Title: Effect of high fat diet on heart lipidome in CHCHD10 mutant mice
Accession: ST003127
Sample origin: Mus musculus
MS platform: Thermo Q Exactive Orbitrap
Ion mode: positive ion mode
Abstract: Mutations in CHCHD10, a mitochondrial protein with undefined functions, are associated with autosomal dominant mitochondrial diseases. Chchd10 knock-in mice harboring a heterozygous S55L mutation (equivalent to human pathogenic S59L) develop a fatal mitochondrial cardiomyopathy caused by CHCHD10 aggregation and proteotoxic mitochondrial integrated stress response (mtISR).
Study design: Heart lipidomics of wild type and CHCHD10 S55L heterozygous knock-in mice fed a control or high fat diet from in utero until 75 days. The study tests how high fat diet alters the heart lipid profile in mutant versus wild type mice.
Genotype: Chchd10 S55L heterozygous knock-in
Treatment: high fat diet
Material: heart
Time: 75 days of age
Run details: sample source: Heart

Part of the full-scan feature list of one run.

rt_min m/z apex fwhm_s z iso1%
21.91 660.6302 3.8e5 11 1 55
21.93 630.5799 4.0e6 8 1 26
21.93 672.5930 2.4e6 11 1 42
21.93 677.5481 2.0e6 10 1 44
21.93 673.5748 7.2e5 11 1 44
21.93 662.6057 6.9e5 11 1 43
21.93 637.5566 5.0e5 7 - -
21.93 858.6889 4.6e5 17 1 53
21.93 389.3049 4.6e5 17 1 35
21.93 693.5193 3.7e5 11 1 55
21.93 709.7179 3.5e5 7 1 35
21.93 797.4543 3.1e5 8 - -
21.93 833.6805 2.3e5 7 - -
21.96 653.5484 1.5e6 10 - -
21.96 756.6696 4.5e5 8 1 53
21.96 549.4891 2.3e5 11 1 48
21.98 648.5927 1.1e6 11 1 44
21.98 902.7440 1.1e6 18 1 70
21.98 633.5071 5.5e5 12 1 39
21.98 907.7008 5.1e5 14 1 67
21.98 933.7172 3.6e5 16 - -
22.00 834.6790 4.9e6 8 1 54
22.00 656.5954 4.9e6 8 1 46
22.00 812.6970 4.1e6 10 1 53
22.00 628.5514 3.8e6 12 1 47
22.00 659.5226 2.6e6 10 1 47
22.00 818.7191 1.5e6 11 1 28
22.00 794.6824 1.3e6 22 - -
22.00 675.4961 8.2e5 10 1 42
22.00 696.6119 4.7e5 13 1 47
22.00 678.6511 3.0e5 7 - -
22.00 710.6296 2.9e5 7 - -
22.00 724.6423 2.9e5 11 1 52
22.00 738.6594 2.7e5 11 1 49
22.00 950.8001 2.2e5 12 - -
22.01 652.6734 7.2e5 8 1 49
22.01 782.6862 5.9e5 13 1 52
22.01 850.6536 4.0e5 7 - -
22.01 355.2840 3.1e5 12 - -
22.01 632.6328 2.6e5 7 - -
22.03 680.7020 5.0e6 8 1 44
22.03 829.7154 4.4e6 12 1 44
22.03 666.6864 1.2e6 10 1 54
22.03 851.6983 7.0e5 11 - -
22.03 381.2997 4.7e5 10 1 27
22.03 637.6351 4.3e5 5 - -
22.03 387.2892 3.4e5 19 - -
22.03 310.3105 2.6e5 7 - -
22.03 856.7100 2.3e5 24 - -
22.03 934.7184 2.3e5 14 - -
22.05 701.5114 2.3e6 10 1 43
22.05 722.6300 1.2e6 8 1 50
22.05 928.7604 7.7e5 17 1 68
22.05 736.6447 6.1e5 8 1 54
22.05 651.6506 4.2e5 10 - -
22.05 770.5148 3.4e5 10 1 61
22.05 361.2735 3.0e5 8 - -
22.07 907.2596 4.4e6 7 1 85
22.07 727.5268 1.7e6 8 1 47
22.07 596.5970 1.4e6 8 1 39
22.07 764.6755 9.2e5 10 1 53
22.07 750.6597 9.1e5 10 1 54
22.07 748.6463 7.8e5 8 1 47
22.07 383.3153 5.5e5 11 - -
22.07 832.7043 4.6e5 17 1 52
22.07 692.6544 3.9e5 7 1 66
22.07 762.6599 3.4e5 10 - -
22.07 409.3311 2.7e5 16 - -
22.09 906.2589 4.8e6 7 - -
22.09 804.6833 1.2e6 8 1 53
22.09 407.3153 9.6e5 8 1 33
22.09 575.5037 9.0e5 12 - -
22.09 776.6766 7.2e5 8 1 49
22.09 790.6913 6.9e5 10 1 60
22.09 601.5192 6.6e5 11 1 41
22.09 550.5559 6.6e5 8 1 42
22.09 1055.7268 3.0e5 6 - -
22.09 825.6966 2.6e5 19 - -
22.09 1142.8214 2.4e5 7 1 87
22.11 1028.7892 1.8e6 8 1 68
22.11 635.5010 1.0e6 10 1 41
22.11 774.3564 9.8e5 8 1 36
22.11 1033.7440 9.1e5 10 1 80
22.11 688.5386 3.2e5 11 - -
22.11 933.2700 2.4e5 5 - -
22.13 671.5583 4.9e6 11 1 49
22.13 732.6134 3.8e6 11 1 52
22.13 631.5661 3.1e6 11 1 46
22.13 367.3205 1.5e6 10 1 25
22.13 911.7291 1.2e6 18 1 61
22.13 730.5197 8.6e5 7 1 48
22.13 937.7449 8.5e5 18 1 52
22.13 649.5755 6.2e5 10 1 47
22.13 597.5448 5.2e5 6 - -
22.13 737.5697 4.6e5 12 1 41
22.13 885.7120 3.7e5 18 - -
22.13 865.6878 3.1e5 15 - -
22.13 831.7039 3.0e5 7 - -
22.13 721.6085 2.7e5 7 - -
22.13 814.6312 2.4e5 15 - -
22.15 661.5165 3.0e6 8 1 45
22.15 313.2734 2.5e6 10 1 24
22.15 753.4278 2.1e6 8 1 40
22.15 623.5614 1.8e6 8 1 47
22.15 674.6075 1.7e6 9 1 49
22.15 679.5632 1.0e6 8 - -
22.15 1054.8058 7.3e5 9 1 71
22.15 813.6847 5.4e5 14 1 62
22.15 758.3827 5.4e5 7 1 35
22.15 682.6327 3.8e5 8 - -
22.15 704.5054 3.6e5 7 - -
22.15 891.7047 2.9e5 23 1 45
22.17 657.5807 2.9e6 8 1 56
22.17 581.5510 2.6e6 8 1 43
22.17 563.5398 2.2e6 9 1 44
22.17 706.6799 6.1e5 9 1 47
22.17 537.5231 4.2e5 7 1 47
22.17 1059.7601 3.6e5 12 1 81
22.19 603.5332 2.2e6 8 1 44
22.19 749.7489 1.7e6 13 1 48
22.19 686.5846 1.5e6 11 1 43
22.19 589.5555 5.5e5 15 1 44
22.19 612.6076 4.9e5 11 1 59
22.19 555.5350 3.4e5 7 - -
22.19 638.6076 2.3e5 8 - -
22.21 692.6187 2.8e6 9 1 52
22.21 654.6389 1.2e6 9 1 43
22.21 735.7330 1.2e6 14 1 48
22.21 697.5741 8.0e5 8 1 41
22.21 692.6654 7.2e5 13 1 42
22.21 756.6135 5.2e5 11 1 58
22.21 684.6503 3.5e5 15 1 39
22.21 610.6121 2.7e5 19 - -
22.21 755.5892 2.7e5 12 - -
22.21 894.6903 2.3e5 13 1 77
22.23 846.6938 2.8e6 9 1 53
22.23 872.7090 2.4e6 11 1 59
22.23 754.6550 1.1e6 11 1 59
22.23 651.6380 7.6e5 13 - -
22.23 760.6201 4.1e5 7 1 49
22.23 365.3050 3.0e5 7 - -
22.23 264.2683 3.0e5 11 - -
22.23 787.6395 2.6e5 13 - -
22.23 922.7254 2.4e5 13 - -
22.25 723.7331 2.4e6 8 1 53
22.25 709.7176 1.7e6 8 1 50
22.25 660.5690 1.7e6 8 1 43
22.25 780.6702 1.3e6 11 1 57
22.25 666.6495 1.1e6 8 1 49
22.25 586.5918 7.4e5 9 1 37
22.25 680.6649 5.3e5 8 1 40
22.25 695.6996 5.1e5 7 1 42
22.25 369.3515 2.5e5 36 - -
22.27 580.6026 7.5e5 8 1 52
22.27 867.7050 4.5e5 21 - -
22.27 721.7177 3.8e5 14 - -
22.27 598.5771 3.8e5 15 1 45
22.27 1006.7825 3.5e5 12 1 50
22.27 785.6239 2.6e5 12 - -
22.27 660.9527 2.4e5 71 - -
22.27 736.0619 2.2e5 52 - -
22.29 668.5821 2.0e6 13 1 48
22.29 642.5668 4.1e5 13 1 51
22.29 919.7356 2.3e5 18 1 66
22.31 843.7319 2.3e6 13 1 60
22.31 824.6550 2.0e6 11 1 65
22.31 699.5532 9.6e5 8 1 45
22.31 482.4054 2.9e5 65 - -
22.31 883.7023 2.5e5 10 - -
22.31 715.5267 2.4e5 6 - -
22.33 907.7778 1.4e6 48 - -
22.33 725.5687 7.5e5 7 1 46
22.33 909.7157 6.4e5 8 1 54
22.33 893.7203 5.3e5 20 1 54
22.33 868.7102 2.6e5 20 - -
22.33 762.6631 2.3e5 5 - -
22.35 749.5480 2.4e6 6 1 62
22.35 773.6271 5.7e5 6 1 54
22.35 935.7303 3.7e5 7 1 60
22.35 896.7439 2.2e5 5 - -
22.37 980.2782 1.9e6 8 - -
22.37 981.2782 1.9e6 8 1 89
22.37 765.5231 5.9e5 7 1 54
22.37 495.4047 4.3e5 10 - -
22.37 898.7227 3.7e5 20 - -
22.37 577.4255 3.5e5 10 - -
22.37 467.3733 3.5e5 10 - -
22.37 535.3785 2.8e5 7 - -
22.39 768.6710 4.4e6 10 1 51
22.39 820.7018 8.4e5 12 1 59
22.39 771.6033 7.6e5 8 1 49
22.39 786.6385 7.3e5 19 - -
22.39 493.3884 4.3e5 11 - -
22.39 1036.7680 3.9e5 7 - -
22.39 626.5904 3.9e5 7 - -
22.39 645.4883 3.5e5 11 - -
22.39 706.6743 2.7e5 7 - -
22.39 509.3628 2.7e5 8 - -
22.39 671.5030 2.3e5 10 - -
22.41 794.6868 5.5e6 10 1 53
22.41 792.5531 1.2e6 13 1 45
22.41 758.6278 1.0e6 8 1 71
22.41 680.6172 5.8e5 14 - -
22.41 1014.8700 4.3e5 11 1 68
22.41 1040.8047 4.3e5 5 - -
22.41 385.2732 3.8e5 11 - -
22.41 624.5933 3.5e5 19 - -
22.41 571.4732 3.0e5 8 - -
22.41 764.5223 3.0e5 6 - -
22.41 1008.7993 2.9e5 7 - -
22.41 982.7844 2.8e5 6 - -
22.41 282.2789 2.8e5 29 - -
22.41 852.7627 2.7e5 11 - -
22.41 784.6423 2.6e5 5 - -
22.41 785.6501 2.6e5 9 - -
22.41 646.4905 2.6e5 11 - -
22.41 467.3158 2.5e5 6 - -
22.41 676.9997 2.4e5 62 - -
22.41 738.0589 2.3e5 63 - -
22.41 962.8333 2.3e5 11 - -
22.43 597.4878 5.8e6 11 1 44
22.43 904.7590 5.7e6 12 1 54
22.43 650.6435 5.0e6 7 1 48
22.43 930.7746 3.3e6 12 1 73
22.43 879.7441 1.9e6 14 - -
22.43 812.6969 1.6e6 11 - -
22.43 878.7432 1.4e6 12 - -
22.43 654.6030 1.0e6 9 1 53
22.43 830.6620 9.7e5 7 1 61
22.43 676.6590 8.0e5 8 1 47
22.43 1014.7881 5.5e5 7 1 63
22.43 759.5733 5.2e5 11 - -
22.43 988.8526 5.1e5 10 1 99
22.43 974.8358 5.1e5 8 1 61
22.43 1032.8030 4.9e5 20 1 56
22.43 633.5814 4.4e5 5 - -
22.43 663.9485 4.0e5 31 - -
22.43 884.7360 4.0e5 28 - -
22.43 661.9520 3.4e5 39 - -
22.43 957.7849 3.2e5 10 - -
22.43 619.5664 3.1e5 9 - -
22.43 646.6127 3.0e5 25 - -
22.43 941.7927 2.6e5 13 - -
22.43 902.6929 2.6e5 24 - -
22.43 839.6737 2.3e5 20 - -
22.43 839.7128 2.2e5 6 - -
22.43 813.6179 2.2e5 10 - -
22.45 819.6250 4.6e6 7 1 67
22.45 662.6437 2.2e6 12 1 48
22.45 853.7275 1.7e6 16 1 59
22.45 644.6348 1.3e6 12 1 53
22.45 760.5860 1.3e6 41 - -
22.45 856.7178 8.5e5 6 1 53
22.45 648.6068 7.3e5 5 - -
22.45 1004.7887 4.9e5 7 1 72
22.45 744.6481 4.7e5 9 - -
22.45 828.7173 4.3e5 20 - -
22.45 783.5731 3.7e5 11 - -
22.45 848.7381 3.6e5 12 - -
22.45 840.6840 3.2e5 7 - -
22.45 917.7159 3.1e5 31 - -
22.45 631.4929 2.6e5 12 - -
22.45 616.5784 2.5e5 9 - -
22.45 838.7121 2.5e5 5 - -
22.47 624.6285 5.4e6 8 1 40
22.47 613.5707 3.7e6 8 - -
22.47 835.5997 3.0e6 9 1 57
22.47 841.6809 2.6e6 8 1 56
22.47 614.5733 2.5e6 11 - -
22.47 1056.8206 1.6e6 11 1 69
22.47 873.7536 8.7e5 18 - -
22.47 621.4870 4.1e5 19 - -
22.47 389.3046 4.1e5 7 - -
22.47 477.4453 3.8e5 5 - -
22.47 921.7511 3.5e5 8 - -
22.47 974.8746 3.1e5 8 - -
22.47 666.6382 3.0e5 12 - -
22.47 948.8572 2.9e5 12 - -
22.49 668.6546 5.1e6 9 1 39
22.49 796.6338 1.4e6 8 - -
22.49 899.7691 6.3e5 15 1 53
22.49 784.7009 4.8e5 8 - -
22.49 698.6643 4.3e5 8 - -
22.49 960.8183 3.0e5 32 - -
22.49 798.6808 2.8e5 24 - -
22.51 863.7522 2.2e6 47 - -
22.51 737.7487 2.0e6 7 1 43
22.51 723.7325 1.7e6 7 1 46
22.51 1170.8525 1.6e6 7 1 66
22.51 1030.8026 1.3e6 12 1 70
22.51 680.6646 9.3e5 7 - -
22.51 718.6344 9.0e5 17 1 52
22.51 658.6120 8.5e5 6 - -
22.51 600.6060 6.2e5 5 - -
22.51 812.6123 6.2e5 26 - -
22.51 776.5576 2.9e5 7 - -
22.53 608.6700 3.8e6 7 1 44
22.53 531.4079 2.9e6 146 - -
22.53 1058.8152 1.6e6 7 1 45
22.53 860.7336 1.3e6 47 - -
22.53 673.5177 9.1e5 6 1 53
22.53 827.7105 8.2e5 21 - -
22.53 687.5527 8.0e5 6 - -
22.53 749.6405 7.4e5 6 - -
22.53 694.6806 7.3e5 5 - -
22.53 835.7190 7.1e5 26 - -
22.53 713.5696 7.0e5 7 - -
22.53 435.3465 5.6e5 6 - -
22.53 843.6977 5.4e5 8 - -
22.53 784.5844 5.2e5 14 - -
22.53 972.8579 4.8e5 8 1 87
22.53 794.5671 3.9e5 13 - -
22.53 970.8415 3.8e5 8 - -
22.53 958.8426 3.4e5 14 - -
22.53 1016.8040 3.1e5 7 - -
22.55 798.6436 4.3e6 14 1 47
22.55 752.6751 3.0e6 6 1 51
22.55 792.7061 2.8e6 7 1 41
22.55 766.6909 2.5e6 6 1 47
22.55 659.5948 2.5e6 10 1 52
22.55 778.6908 2.4e6 7 1 69
22.55 603.5349 2.0e6 13 - -
22.55 934.8038 1.9e6 29 1 77
22.55 547.4726 1.7e6 10 1 44
22.55 908.7880 1.6e6 33 - -
22.55 724.6450 1.5e6 6 1 42
22.55 738.6599 1.4e6 7 1 42
22.55 764.6767 1.2e6 6 1 49
22.55 880.7544 1.2e6 29 - -
22.55 676.6234 1.2e6 9 1 57
22.55 700.6245 1.1e6 7 1 49
22.55 750.6613 1.1e6 6 1 49
22.55 804.7085 6.7e5 7 - -
22.55 818.7208 5.7e5 10 1 81
22.55 858.7197 5.6e5 11 - -
22.55 916.7083 5.0e5 15 - -
22.57 409.3308 3.6e6 7 1 30
22.57 383.3151 2.0e6 7 1 26
22.57 832.7030 7.5e5 19 - -
22.57 847.7368 5.9e5 21 - -
22.57 895.7376 5.9e5 34 - -
22.57 720.6860 5.2e5 6 - -
22.57 859.7231 5.1e5 8 - -
22.57 1006.7824 5.0e5 7 1 73
22.57 874.7544 4.9e5 13 - -
22.59 787.6040 1.6e6 65 - -
22.59 834.7172 1.0e6 44 - -
22.59 882.7188 4.3e5 9 - -
22.61 813.6880 1.2e6 14 - -
22.61 1054.2956 8.0e5 7 - -
22.61 662.5727 5.7e5 7 - -
22.61 754.6522 5.4e5 14 1 77
22.61 807.5727 3.9e5 27 - -
22.61 838.6299 3.5e5 12 - -
22.63 337.2734 3.5e6 22 1 22
22.63 833.4719 3.0e6 13 1 49
22.63 788.6149 2.5e6 24 - -
22.63 1169.7396 1.4e6 12 1 55
22.63 1055.2963 8.5e5 9 1 90
22.63 621.6298 8.4e5 13 1 39
22.63 603.5140 8.0e5 8 - -
22.63 746.6303 7.7e5 10 - -
22.63 773.6486 4.9e5 8 - -
22.65 694.6337 3.5e6 12 1 49
22.65 617.5129 2.8e6 12 1 55
22.65 760.6443 2.6e6 21 1 46
22.65 850.4988 2.1e6 12 - -
22.65 851.4840 1.3e6 12 1 53
22.65 772.6441 5.0e5 12 - -
22.65 811.7210 4.6e5 15 - -
22.65 1051.8422 3.0e5 6 - -
22.65 852.7268 2.9e5 13 - -
22.66 781.4583 2.9e6 8 1 51
22.66 633.5806 1.6e6 9 1 33
22.66 874.7204 1.1e6 14 1 50
22.66 370.4043 1.1e6 8 - -
22.66 1034.8145 1.1e6 9 1 71
22.66 816.7050 1.0e6 13 - -
22.66 808.7027 9.4e5 26 - -
22.66 861.7372 9.2e5 42 - -
22.66 651.5252 8.1e5 10 - -
22.66 900.7386 4.3e5 6 - -
22.66 848.7371 4.2e5 8 - -
22.66 1058.2932 3.6e5 8 - -
22.66 367.3204 3.5e5 8 - -
22.66 572.5247 3.2e5 14 - -
22.66 606.6096 2.6e5 7 - -
22.68 668.6180 5.4e6 9 1 46
22.68 341.3046 1.8e6 13 1 22
22.68 784.6408 1.3e6 9 1 66
22.68 783.6899 4.3e5 13 - -
22.68 675.5344 3.8e5 20 - -
22.68 570.4569 2.4e5 8 - -
22.70 642.6030 4.3e6 10 1 52
22.70 607.5648 4.2e6 10 1 42
22.70 620.7064 2.9e6 8 1 46
22.70 634.5410 2.1e6 19 1 51
22.70 638.6430 1.7e6 8 1 44
22.70 720.6495 1.1e6 8 1 52
22.70 878.7430 9.3e5 16 - -
